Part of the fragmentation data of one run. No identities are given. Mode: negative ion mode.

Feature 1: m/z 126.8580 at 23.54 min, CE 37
126.905 999, 127.049 9.

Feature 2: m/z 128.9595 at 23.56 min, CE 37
59.697 836, 60.096 739, 63.038 800, 73.121 881, 74.804 790, 82.321 999, 83.372 829, 92.441 813.

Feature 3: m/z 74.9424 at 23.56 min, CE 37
72.993 999.

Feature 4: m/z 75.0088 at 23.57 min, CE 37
72.993 57, 75.009 999.

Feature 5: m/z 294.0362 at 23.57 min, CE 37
52.963 52, 78.959 230, 96.970 999, 102.056 299, 175.894 63, 222.016 70.

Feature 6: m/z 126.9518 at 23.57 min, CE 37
126.905 999, 127.048 7.

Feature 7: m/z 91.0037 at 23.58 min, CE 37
65.591 514, 71.038 504, 72.595 999.

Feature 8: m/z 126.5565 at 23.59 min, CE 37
126.905 999, 127.049 10.

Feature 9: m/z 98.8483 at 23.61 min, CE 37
82.954 999.

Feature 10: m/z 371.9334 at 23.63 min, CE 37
126.905 999.

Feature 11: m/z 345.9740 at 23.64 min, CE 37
72.120 300, 77.947 115, 82.847 132, 100.946 999, 119.294 127, 122.860 112.

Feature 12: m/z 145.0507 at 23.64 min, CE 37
69.051 134, 71.044 999.

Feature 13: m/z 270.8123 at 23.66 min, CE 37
126.905 999.

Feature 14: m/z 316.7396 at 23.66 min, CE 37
71.994 24, 71.997 25, 104.929 13, 112.986 26, 126.905 214, 268.928 16, 316.740 999.

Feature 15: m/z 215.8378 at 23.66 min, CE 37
51.552 40, 63.554 44, 84.649 42, 126.905 636, 131.008 48, 211.435 50, 215.838 999.

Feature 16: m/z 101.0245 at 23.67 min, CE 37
84.951 999.

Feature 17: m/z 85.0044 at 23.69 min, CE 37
55.816 53, 57.993 77, 58.478 47, 59.414 51, 71.708 108, 85.004 999.

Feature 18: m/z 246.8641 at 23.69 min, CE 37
126.905 999, 246.864 20.

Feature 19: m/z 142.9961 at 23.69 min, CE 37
55.888 211, 75.009 999, 75.592 197, 130.060 262.

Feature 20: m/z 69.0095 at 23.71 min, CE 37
65.075 227, 69.009 999.

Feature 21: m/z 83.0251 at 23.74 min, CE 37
72.416 92, 83.025 999.

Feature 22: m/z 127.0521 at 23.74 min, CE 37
126.905 999, 127.049 9.

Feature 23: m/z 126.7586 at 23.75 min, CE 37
126.905 999.

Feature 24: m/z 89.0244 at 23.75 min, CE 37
89.025 999.

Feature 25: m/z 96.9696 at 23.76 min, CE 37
78.959 999, 96.970 111.

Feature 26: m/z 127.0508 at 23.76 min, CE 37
126.905 999.

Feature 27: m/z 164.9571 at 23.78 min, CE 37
78.959 440, 96.970 999, 121.029 20.

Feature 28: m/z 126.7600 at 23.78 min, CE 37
126.905 999.

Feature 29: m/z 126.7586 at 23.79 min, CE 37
126.905 999.

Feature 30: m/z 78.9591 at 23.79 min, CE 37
71.135 33, 78.959 999.

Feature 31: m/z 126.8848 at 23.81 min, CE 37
126.905 999, 127.049 8.

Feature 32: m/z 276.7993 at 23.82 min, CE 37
126.905 999, 276.800 868.

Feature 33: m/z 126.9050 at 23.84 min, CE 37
126.905 999.

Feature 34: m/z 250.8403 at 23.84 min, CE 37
70.067 41, 100.946 999, 126.905 72, 147.968 37, 194.945 40, 250.841 196.

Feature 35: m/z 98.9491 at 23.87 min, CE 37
82.954 48, 98.949 999.

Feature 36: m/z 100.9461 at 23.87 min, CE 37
84.951 47, 100.946 999.

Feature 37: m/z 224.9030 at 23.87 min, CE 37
54.404 30, 55.627 27, 61.894 30, 74.717 27, 86.407 27, 117.549 31, 126.905 999, 129.719 27, 154.846 29, 207.498 31.

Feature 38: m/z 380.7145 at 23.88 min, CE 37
126.905 999, 380.714 95.

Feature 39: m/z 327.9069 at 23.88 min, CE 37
126.905 999.

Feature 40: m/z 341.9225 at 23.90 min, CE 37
59.200 27, 63.243 21, 72.294 37, 97.459 25, 126.905 999.

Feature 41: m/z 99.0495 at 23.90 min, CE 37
82.954 999, 99.048 166.

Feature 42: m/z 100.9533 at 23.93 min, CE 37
84.951 999.

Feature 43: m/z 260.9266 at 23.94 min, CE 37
62.257 452, 68.789 447, 71.919 807, 71.922 999, 99.394 408, 101.852 476, 111.373 459, 122.515 484, 173.239 453, 177.418 498.

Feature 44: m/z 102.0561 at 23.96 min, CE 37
51.234 284, 102.056 999.

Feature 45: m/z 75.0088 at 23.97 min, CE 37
72.993 58, 75.009 999.

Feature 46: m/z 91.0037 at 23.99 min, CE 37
55.861 397, 57.429 466, 58.024 527, 67.843 429, 72.306 637, 72.309 999, 85.449 396, 87.338 419.

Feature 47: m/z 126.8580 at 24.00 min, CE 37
126.905 999, 127.050 6.

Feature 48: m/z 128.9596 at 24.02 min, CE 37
72.126 625, 72.430 999, 75.820 490, 91.509 503, 100.364 579, 117.315 505.

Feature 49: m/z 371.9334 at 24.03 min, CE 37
126.905 999.

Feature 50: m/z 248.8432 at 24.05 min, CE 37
98.949 999, 112.986 26, 126.905 91, 248.843 126.

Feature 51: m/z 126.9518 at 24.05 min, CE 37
126.905 999, 127.050 11.

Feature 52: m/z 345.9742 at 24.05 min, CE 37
58.191 135, 71.614 116, 100.946 999, 234.129 126.

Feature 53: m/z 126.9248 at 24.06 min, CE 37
126.905 999.

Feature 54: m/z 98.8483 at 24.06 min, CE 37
82.954 999.

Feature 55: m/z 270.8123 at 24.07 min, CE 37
126.905 999.

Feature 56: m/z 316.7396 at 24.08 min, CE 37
112.985 32, 126.905 233, 147.165 15, 316.740 999.

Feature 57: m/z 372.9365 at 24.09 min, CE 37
73.024 24, 126.905 999.

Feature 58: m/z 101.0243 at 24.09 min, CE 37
84.951 999.

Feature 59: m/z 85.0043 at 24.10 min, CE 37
72.636 59, 85.004 999.

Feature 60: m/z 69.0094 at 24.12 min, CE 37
62.924 117, 63.433 134, 69.009 999.

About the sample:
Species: Mus musculus
Instrument: Thermo Q Exactive Plus Orbitrap
Study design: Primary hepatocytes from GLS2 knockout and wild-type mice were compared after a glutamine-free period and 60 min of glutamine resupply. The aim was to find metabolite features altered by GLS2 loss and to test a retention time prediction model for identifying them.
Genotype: wild type
Treatment: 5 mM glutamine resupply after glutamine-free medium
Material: primary hepatocytes
Time: 60 min after glutamine
Sample: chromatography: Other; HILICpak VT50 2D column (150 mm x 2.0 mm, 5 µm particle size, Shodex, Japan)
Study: GLS2KO vs WT mouse hepatocytes
